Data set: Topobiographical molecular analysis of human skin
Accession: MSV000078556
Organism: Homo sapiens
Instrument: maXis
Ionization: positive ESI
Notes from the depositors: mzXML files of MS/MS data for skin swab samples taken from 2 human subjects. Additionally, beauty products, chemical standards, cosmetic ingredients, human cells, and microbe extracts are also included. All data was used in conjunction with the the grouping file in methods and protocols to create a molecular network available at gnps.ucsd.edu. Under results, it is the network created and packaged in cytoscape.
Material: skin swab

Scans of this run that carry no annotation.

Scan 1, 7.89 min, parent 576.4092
99.044 2
112.048 3
133.085 6
155.071 2
261.129 2
311.293 100
312.296 17
313.301 3
567.887 19
568.390 13
568.891 7
569.390 2
570.370 11
570.866 6
571.365 3
572.904 2
576.404 69

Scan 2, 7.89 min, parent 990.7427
107.048 8
115.110 8
123.113 8
177.108 17
207.032 7
284.241 8
301.210 10
306.958 7
353.214 8
383.305 10
383.347 7
485.250 10
656.295 10
802.160 8
857.561 7
907.635 11
908.640 10
909.648 29
910.650 10
921.403 7
987.631 10
990.731 100

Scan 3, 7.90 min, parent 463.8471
115.112 35
117.091 12
173.152 56
174.157 10
185.132 11
199.126 7
214.154 39
231.195 21
233.174 7
243.175 27
272.195 18
301.217 11
330.238 9
383.312 24
452.849 34
453.348 23
453.853 8
454.319 14
454.821 9
455.328 100
455.828 51
456.330 8

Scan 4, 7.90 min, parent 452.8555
115.111 56
117.090 27
173.153 100
174.151 15
175.130 27
185.134 27
214.154 36
231.193 60
233.171 20
241.199 12
243.174 11
269.718 27
272.197 15
289.236 20
290.235 12
291.215 22
298.738 18
318.197 14
347.279 22
349.259 13
405.318 20
444.837 12

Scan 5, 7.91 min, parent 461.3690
115.111 23
173.153 76
174.156 17
214.154 44
231.194 11
243.176 36
269.718 13
272.194 17
301.215 15
347.277 11
361.327 25
383.310 15
451.840 20
452.340 24
452.848 79
453.348 49
454.319 30
454.817 12
455.326 100
455.828 52
456.333 21
461.363 16

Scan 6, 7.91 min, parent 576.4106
99.115 3
133.086 8
165.089 4
169.049 3
247.183 4
294.175 4
311.292 100
312.297 42
313.294 7
316.205 4
377.219 4
446.868 4
473.305 4
567.888 28
568.396 21
568.894 5
570.381 9
570.871 12
571.371 5
573.304 4
573.893 5
576.403 83

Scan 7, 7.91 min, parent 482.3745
144.081 10
243.148 10
254.146 20
332.760 10
339.284 13
348.726 19
351.197 16
383.310 16
463.274 14
463.400 28
464.402 12
473.851 100
474.351 46
474.852 15
476.330 73
476.401 9
476.835 34
477.337 16
480.277 9
480.331 10
480.416 16
482.367 48

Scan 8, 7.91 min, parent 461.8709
115.111 40
116.115 13
117.090 14
173.152 54
214.153 41
231.197 26
241.198 13
243.175 39
269.715 15
272.193 27
272.695 11
289.237 22
383.313 23
405.317 11
451.842 18
452.848 73
453.350 29
453.854 13
454.321 23
454.825 19
455.328 100
455.830 39

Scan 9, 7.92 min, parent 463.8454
115.111 54
117.089 17
173.153 100
185.132 36
214.153 45
231.194 35
243.176 39
269.715 16
272.196 46
276.158 14
289.235 19
301.214 24
329.187 15
452.848 52
453.350 43
454.319 47
454.819 22
455.326 94
455.827 84
456.333 20
461.363 23
463.840 77

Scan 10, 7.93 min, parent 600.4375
101.059 11
102.064 6
123.049 6
133.081 13
135.106 6
141.112 9
221.198 6
263.194 7
311.293 100
312.294 35
320.733 7
394.857 7
559.342 13
568.116 6
572.389 10
582.412 6
589.863 6
591.921 17
592.421 12
592.924 7
598.422 13
600.431 79

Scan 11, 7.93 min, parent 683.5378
133.085 31
135.099 20
141.112 18
153.163 18
161.104 18
175.146 20
177.110 50
221.136 29
227.200 25
265.163 28
309.187 19
313.318 45
357.337 29
444.836 22
455.228 19
475.830 21
639.493 30
679.481 27
680.459 26
681.421 18
681.482 21
683.528 100

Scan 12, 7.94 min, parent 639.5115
111.112 8
117.089 9
133.085 69
141.113 9
141.164 11
177.111 42
178.113 10
221.138 28
222.140 10
225.257 18
265.165 25
283.178 13
309.190 20
313.307 33
314.311 9
327.198 8
357.333 28
371.225 8
415.251 37
416.253 11
596.485 8
639.503 100

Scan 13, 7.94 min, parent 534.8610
97.098 3
99.044 6
106.069 3
111.042 4
133.085 4
177.111 3
309.272 3
311.294 100
312.297 28
313.306 5
333.261 3
337.693 4
381.753 3
389.318 3
523.864 25
524.365 24
524.869 6
526.345 15
526.839 18
527.343 10
532.374 40
532.881 26

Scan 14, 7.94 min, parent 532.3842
115.071 4
231.175 4
233.077 5
255.078 4
273.199 4
291.224 4
311.293 100
312.296 26
313.299 5
347.103 4
481.258 5
515.357 5
523.860 49
524.361 26
524.870 8
526.338 36
526.842 13
529.275 27
529.394 4
530.283 12
530.370 6
532.379 50

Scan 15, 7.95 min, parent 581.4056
133.087 5
267.260 6
276.145 4
311.292 100
312.296 37
313.299 9
320.177 5
339.238 4
466.281 4
540.325 4
569.306 5
569.905 28
570.401 25
570.905 6
572.381 16
572.883 12
572.930 4
573.387 9
578.418 64
578.917 66
579.361 5
579.427 21

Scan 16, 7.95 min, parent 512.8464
109.100 6
133.087 6
177.085 6
177.115 7
252.124 6
311.293 100
312.295 31
313.298 9
429.347 5
430.339 6
481.391 6
501.850 20
502.351 18
502.861 6
504.325 38
504.828 14
505.327 10
506.345 6
510.361 21
510.443 5
510.863 27
512.841 53

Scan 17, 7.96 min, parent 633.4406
145.957 3
174.156 3
175.135 3
199.127 3
215.163 3
229.175 3
252.174 3
344.213 4
351.771 3
389.279 3
421.219 3
506.305 3
539.341 3
554.462 3
555.463 4
582.368 3
591.380 3
625.753 3
631.355 5
631.418 3
631.473 12
633.434 100

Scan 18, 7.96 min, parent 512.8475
99.041 5
133.085 7
148.037 6
155.067 8
199.102 5
258.167 5
283.193 5
304.136 6
311.293 100
312.296 35
313.298 10
368.724 6
381.276 14
429.339 6
501.854 18
502.351 14
502.853 7
503.357 12
504.326 37
504.832 7
510.367 17
510.863 19

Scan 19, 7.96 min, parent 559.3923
124.079 2
132.075 2
133.084 7
177.110 3
226.094 2
230.149 3
265.162 3
276.148 3
311.293 100
312.296 23
313.299 5
547.890 18
548.394 22
548.848 3
548.898 6
549.396 3
550.369 8
550.874 6
551.371 5
556.405 40
556.906 63
557.407 18

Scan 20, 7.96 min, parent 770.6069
97.099 2
109.101 1
111.115 1
117.089 1
133.085 3
177.112 1
228.207 1
249.253 1
265.163 1
309.187 2
339.327 3
340.331 1
383.345 2
397.238 1
503.304 2
504.315 1
743.052 1
753.573 12
754.575 8
755.585 2
768.587 2
770.598 100

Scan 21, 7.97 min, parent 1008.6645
133.082 6
311.291 16
312.296 8
313.303 3
422.382 4
423.385 5
427.337 50
428.339 12
429.350 5
502.337 4
503.339 3
507.292 13
523.257 3
529.274 11
530.287 3
723.381 3
933.628 3
1003.678 5
1004.695 9
1005.682 5
1006.720 7
1008.651 100

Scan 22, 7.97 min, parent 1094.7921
133.083 9
194.184 4
224.072 5
261.060 4
311.293 100
312.297 25
377.197 5
427.337 6
463.283 5
529.277 26
530.269 10
533.369 5
617.305 5
832.408 4
963.610 8
1007.653 22
1008.649 8
1009.637 5
1090.825 5
1091.617 5
1091.739 5
1094.778 78

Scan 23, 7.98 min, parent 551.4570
117.090 7
133.085 100
134.089 10
141.165 14
155.177 7
177.112 59
221.138 13
225.256 21
239.150 9
265.161 13
269.281 9
311.293 21
313.308 35
327.200 49
328.200 18
357.334 24
358.340 9
419.372 8
427.332 8
463.398 8
507.423 7
551.452 69

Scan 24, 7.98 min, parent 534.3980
133.086 4
157.120 4
293.694 2
311.293 100
312.297 21
313.298 5
377.213 4
393.247 2
525.877 34
526.379 12
526.882 8
527.374 4
528.357 10
528.854 3
529.268 2
529.357 2
531.411 8
532.413 6
534.392 70

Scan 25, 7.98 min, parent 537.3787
102.066 3
133.086 6
177.119 2
218.092 2
268.273 2
311.292 100
312.296 27
313.301 2
525.289 3
525.879 19
526.380 15
526.877 10
527.386 4
528.357 20
528.860 9
529.357 5
529.861 2
531.896 6
532.397 2
534.390 31
534.894 32
535.393 17

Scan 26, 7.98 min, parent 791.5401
125.091 45
133.082 43
143.105 43
149.096 43
177.109 48
224.135 43
311.288 41
373.212 61
415.295 57
427.341 70
428.344 52
459.783 43
475.323 43
525.583 43
529.279 100
539.346 43
540.339 45
693.463 43
772.495 43
788.612 64
789.542 61
789.598 50

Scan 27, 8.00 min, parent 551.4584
111.118 11
125.133 11
133.084 65
177.110 37
185.130 12
221.138 16
225.019 11
225.255 17
269.284 18
283.173 40
311.293 24
312.291 14
313.308 18
327.200 43
338.702 13
357.338 19
427.341 17
507.422 100
508.425 44
509.443 20
517.326 15
546.378 12

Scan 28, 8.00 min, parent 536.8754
133.085 11
157.120 14
199.136 9
215.176 9
235.161 7
311.293 100
312.296 19
377.204 8
377.785 10
461.278 7
503.379 7
525.876 22
526.378 19
526.878 16
528.355 35
528.860 16
531.890 30
532.399 9
533.410 7
534.390 48
534.892 40
536.868 58

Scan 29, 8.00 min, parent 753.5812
115.111 35
117.090 38
133.086 19
173.153 52
174.156 16
177.113 15
185.131 16
231.195 22
243.173 18
265.166 19
269.715 22
272.193 19
289.236 15
298.745 27
327.757 17
339.321 22
347.278 24
405.329 15
743.568 13
749.518 14
751.572 100
752.071 87

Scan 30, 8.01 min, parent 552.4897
115.073 15
155.145 14
177.110 41
225.258 16
268.872 14
269.283 15
283.177 24
311.295 22
312.290 14
313.308 25
337.280 16
342.385 15
413.223 15
427.342 25
428.340 30
471.360 54
472.370 26
495.324 14
507.423 100
508.426 31
509.422 16
549.375 20

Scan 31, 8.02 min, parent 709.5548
111.117 10
133.087 45
161.114 10
177.112 60
221.136 28
222.140 11
223.150 10
265.164 20
267.183 17
291.212 10
295.298 12
339.324 13
353.211 14
365.131 47
366.135 17
383.354 29
459.276 29
665.508 14
705.481 11
706.373 11
707.461 10
709.544 100

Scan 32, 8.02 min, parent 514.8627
109.098 7
177.093 9
221.144 6
248.999 7
269.208 6
283.174 6
311.292 100
312.294 20
313.294 8
353.215 7
443.367 7
497.376 8
497.428 7
503.864 26
504.367 21
504.863 17
506.340 34
506.844 24
507.350 9
512.378 40
512.881 21
514.857 48

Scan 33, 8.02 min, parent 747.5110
115.111 12
117.091 16
173.151 27
185.130 7
199.095 9
203.165 7
231.196 18
233.172 7
269.714 17
289.238 12
302.229 7
327.750 14
347.274 10
356.779 7
405.312 13
629.452 11
647.449 8
714.462 9
743.062 7
744.566 11
745.529 8
747.502 100

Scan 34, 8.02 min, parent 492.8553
133.081 8
173.152 19
214.153 7
231.192 13
243.173 8
269.716 10
272.697 9
301.228 14
311.291 100
312.295 33
330.230 8
363.285 7
455.347 6
481.866 28
482.370 20
482.866 7
484.334 21
484.836 10
485.337 7
485.831 6
490.362 30
491.343 8

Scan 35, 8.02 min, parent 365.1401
132.113 4
149.022 19
150.025 10
154.979 4
243.112 4
317.185 4
344.257 4
363.228 4
363.285 3
365.135 100

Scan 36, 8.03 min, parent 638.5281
109.103 8
111.116 7
133.084 9
135.094 5
171.137 7
177.113 19
221.137 9
265.161 6
283.174 6
283.261 8
295.297 6
309.180 12
339.326 18
371.227 14
372.230 10
383.354 8
533.443 6
559.419 15
577.458 8
621.493 100
622.494 51
623.494 10

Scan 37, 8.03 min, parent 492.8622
115.110 18
117.089 13
173.153 36
175.136 13
214.154 15
231.194 33
233.173 17
243.172 24
272.195 12
301.724 12
311.293 91
312.295 21
330.239 12
481.870 90
482.371 45
482.873 19
484.348 67
484.845 45
485.349 14
490.382 26
490.879 16
492.856 100

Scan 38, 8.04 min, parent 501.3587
101.096 8
146.998 7
173.152 8
174.156 10
175.130 10
177.128 7
201.110 8
215.130 8
235.051 8
263.197 7
266.176 9
281.206 7
299.229 7
311.286 25
362.225 8
399.357 7
405.356 28
406.357 10
457.340 8
498.369 10
499.391 7
501.356 100

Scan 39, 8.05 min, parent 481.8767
115.110 57
117.089 21
173.152 79
174.155 9
175.132 25
185.131 16
214.154 15
231.193 42
233.173 23
239.151 9
241.200 17
243.176 18
269.717 18
270.221 10
289.234 10
298.737 17
299.243 9
347.279 17
357.334 10
405.319 17
463.398 100
464.401 27

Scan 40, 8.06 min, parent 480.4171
115.110 39
117.089 55
133.084 9
173.152 100
174.156 14
175.130 29
177.110 8
185.137 10
231.193 45
232.196 11
233.173 33
239.148 38
251.184 9
289.233 31
291.214 8
347.279 12
349.256 13
405.323 11
463.399 81
464.403 29
465.405 11
480.420 11

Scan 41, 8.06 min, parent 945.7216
115.110 17
117.091 6
159.138 5
173.153 100
174.155 11
175.132 11
231.195 38
232.197 9
233.172 9
275.213 5
289.235 20
290.239 4
291.215 7
311.291 6
347.279 12
349.260 6
405.321 5
471.363 10
472.365 5
573.302 39
574.311 9
945.711 12

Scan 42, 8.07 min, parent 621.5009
133.085 60
137.131 21
175.097 17
177.109 70
193.155 16
215.139 18
227.163 17
266.163 17
283.169 26
295.296 22
296.288 16
309.192 25
339.321 58
340.331 27
371.228 53
383.347 21
397.327 19
489.413 21
577.477 27
578.483 17
579.488 20
621.493 100

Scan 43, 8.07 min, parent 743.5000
115.109 12
117.091 20
173.153 23
185.137 5
214.153 12
231.191 13
233.175 12
243.177 7
269.720 11
272.702 8
289.231 9
291.223 6
311.294 9
327.759 8
347.275 7
349.257 6
353.309 5
365.289 6
397.326 6
598.457 5
723.497 5
743.492 100

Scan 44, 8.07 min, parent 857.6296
109.103 3
133.085 9
173.155 6
227.196 4
295.065 3
297.211 4
311.292 100
312.296 32
313.301 9
353.295 5
397.247 3
397.330 5
443.376 11
479.262 4
487.396 5
495.320 4
531.424 6
573.350 4
619.482 5
682.491 4
846.550 4
855.550 4

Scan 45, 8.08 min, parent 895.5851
149.023 8
219.049 6
227.197 21
228.201 8
311.292 19
359.121 7
434.970 7
466.422 5
471.365 7
573.298 5
573.383 7
574.309 10
835.582 6
836.541 7
837.558 9
852.533 7
893.524 6
895.574 100

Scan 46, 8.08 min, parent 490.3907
115.111 27
117.090 12
173.152 54
175.132 8
214.153 15
231.195 17
233.174 8
243.175 23
269.718 16
272.197 16
289.237 6
298.740 10
301.218 10
347.279 7
481.871 100
482.372 57
482.873 17
483.377 7
484.348 66
484.849 44
485.349 8
490.384 42

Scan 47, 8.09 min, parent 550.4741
125.131 2
133.084 14
153.162 2
177.109 7
221.135 7
283.175 18
284.177 3
339.323 10
340.328 6
383.351 3
449.381 2
450.388 11
451.385 2
467.415 3
471.364 28
472.368 10
473.378 2
489.415 2
533.440 100
534.443 32
535.446 7
550.467 41

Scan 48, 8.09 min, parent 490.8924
115.111 41
117.090 15
173.153 67
185.133 8
214.153 30
231.194 26
233.173 14
243.175 27
269.719 20
270.219 10
272.194 21
289.236 11
298.738 14
301.216 13
330.235 9
481.870 100
482.370 66
482.871 22
484.347 85
484.849 49
485.348 17
490.886 18

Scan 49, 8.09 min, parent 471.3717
108.085 7
115.074 17
115.111 21
117.091 100
157.119 5
173.118 6
173.152 29
174.147 4
175.132 77
176.136 15
231.160 5
233.172 52
234.175 9
251.182 4
291.216 10
292.222 6
309.221 6
347.270 4
349.252 5
350.246 4
367.271 4
471.366 19

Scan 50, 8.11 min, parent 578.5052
133.082 21
173.149 7
177.108 12
189.150 9
199.124 8
251.271 8
281.092 7
289.203 9
311.288 12
326.278 8
338.222 9
365.140 8
428.282 8
439.247 11
448.281 8
513.808 10
533.442 35
534.438 10
568.388 8
575.317 12
576.305 8
578.500 100

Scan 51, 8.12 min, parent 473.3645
115.074 10
115.110 70
117.090 68
173.152 100
174.154 14
175.132 91
176.135 13
203.162 14
231.158 9
231.196 22
232.187 9
233.174 83
234.177 13
235.177 8
291.215 50
292.218 14
349.256 24
350.260 8
407.298 20
425.310 8
465.341 17
471.369 12

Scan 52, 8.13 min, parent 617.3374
113.065 34
117.070 35
117.091 34
142.938 88
177.112 34
185.157 32
239.083 57
243.115 38
265.103 43
266.101 34
272.207 35
287.146 35
497.378 100
498.388 45
513.382 51
537.359 38
538.465 94
539.473 35
544.993 35
614.484 49
615.307 38
615.423 46

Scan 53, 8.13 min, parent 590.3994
144.075 4
159.107 3
195.127 4
227.197 5
265.168 4
266.170 4
283.173 5
311.291 5
331.246 4
343.318 6
455.373 3
493.408 65
494.416 14
495.420 5
496.409 5
510.127 3
510.434 100
511.437 23
512.437 7
515.390 13
539.355 4
577.475 5

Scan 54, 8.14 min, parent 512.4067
115.112 3
133.083 3
136.972 2
173.145 4
177.107 3
267.287 2
283.177 7
299.298 3
300.293 2
308.228 2
343.322 2
449.379 2
467.303 2
492.890 2
493.404 14
494.413 6
495.205 2
495.416 2
509.994 2
510.307 3
510.433 6
512.400 100

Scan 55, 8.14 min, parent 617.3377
101.056 3
125.935 3
131.007 3
131.108 4
133.087 3
142.937 8
231.196 3
239.087 5
245.118 3
272.999 3
283.247 3
327.202 3
365.129 3
479.371 3
497.379 15
498.386 4
513.374 4
537.432 6
538.418 4
538.464 10
615.425 6
617.329 100

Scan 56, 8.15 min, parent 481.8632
115.076 17
115.109 58
117.090 41
173.153 100
174.155 25
175.134 14
185.133 20
214.153 32
231.192 37
232.198 28
233.174 43
241.199 15
243.178 14
269.719 29
270.221 24
272.196 23
289.235 23
298.739 16
347.278 34
405.317 13
407.301 15
481.869 76

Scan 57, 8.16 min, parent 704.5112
133.085 10
177.109 3
311.294 5
312.294 9
313.299 4
314.306 3
353.208 3
365.137 8
421.242 2
576.381 2
604.439 4
605.443 3
617.327 3
619.342 3
623.329 5
695.004 3
695.528 2
700.548 6
702.030 3
702.301 3
702.453 3
704.501 100

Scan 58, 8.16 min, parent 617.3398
105.054 20
123.113 20
133.084 21
142.938 53
204.150 26
225.112 25
285.225 25
327.197 37
337.105 26
405.376 22
450.317 21
497.378 42
498.381 23
537.376 28
537.431 45
538.467 100
539.470 36
566.378 23
572.332 21
572.410 35
614.482 26
615.410 27

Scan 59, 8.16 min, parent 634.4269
111.116 6
129.087 6
161.102 7
311.298 13
329.227 6
474.102 6
497.394 6
537.436 46
538.437 19
552.829 6
554.462 100
555.465 38
556.468 11
558.274 6
559.417 36
570.355 6
572.903 7
586.425 7
597.414 7
613.401 6
621.495 7
632.924 6

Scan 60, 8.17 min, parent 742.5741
115.110 32
117.092 13
173.153 20
177.112 8
214.154 15
231.195 20
233.175 16
243.178 11
269.717 11
311.293 100
312.297 22
328.268 10
347.280 11
349.265 11
405.307 9
406.325 8
483.347 9
647.473 13
661.347 12
725.547 19
726.540 10
742.567 86

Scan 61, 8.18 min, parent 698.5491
117.090 3
133.083 5
135.115 3
175.128 4
177.111 5
215.142 5
221.132 3
270.711 3
311.293 100
312.296 23
313.299 4
443.365 3
445.398 4
575.384 4
603.441 19
604.440 7
681.511 37
682.519 10
683.530 3
694.990 3
695.509 5
698.540 97

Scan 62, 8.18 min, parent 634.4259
97.098 4
125.133 4
133.084 4
141.114 6
299.290 5
311.294 24
312.295 11
312.339 4
327.195 6
343.322 6
537.434 26
538.437 11
539.451 6
554.461 100
555.466 46
556.461 16
557.467 5
559.415 28
589.409 4
594.449 7
631.435 5
632.418 6

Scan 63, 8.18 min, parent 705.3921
237.071 3
239.083 4
243.122 3
276.155 3
331.164 3
332.177 3
365.132 9
366.135 5
541.409 3
568.860 4
582.483 4
585.432 26
586.439 12
604.442 3
617.346 3
625.481 4
626.512 3
694.992 4
695.501 6
696.001 4
703.502 26
705.382 100
